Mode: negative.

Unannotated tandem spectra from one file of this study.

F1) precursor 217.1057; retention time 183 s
217.1057;1.00

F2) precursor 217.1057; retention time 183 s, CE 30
73.0271;0.14 96.8591;0.09 143.0685;1.00 155.1050;0.18 217.1057;0.24

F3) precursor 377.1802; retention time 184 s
377.1799;1.00

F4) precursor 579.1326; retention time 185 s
579.1334;1.00

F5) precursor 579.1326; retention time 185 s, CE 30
72.6301;0.62 96.8600;1.00

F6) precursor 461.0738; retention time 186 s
457.0787;0.01 461.0745;1.00

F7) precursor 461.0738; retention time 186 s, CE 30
96.8602;0.45 242.0208;0.20 270.0149;0.47 271.0222;0.26 298.0101;0.23 299.0179;0.78 461.0707;1.00

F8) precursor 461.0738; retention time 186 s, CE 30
96.8607;1.00 270.0157;0.60 299.0184;0.58 461.0688;0.83

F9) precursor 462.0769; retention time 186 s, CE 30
462.0731;1.00

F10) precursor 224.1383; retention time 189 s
224.1384;1.00

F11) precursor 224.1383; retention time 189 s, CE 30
141.0892;1.00 224.1382;0.39

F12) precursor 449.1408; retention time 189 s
449.1092;1.00 449.1408;0.13
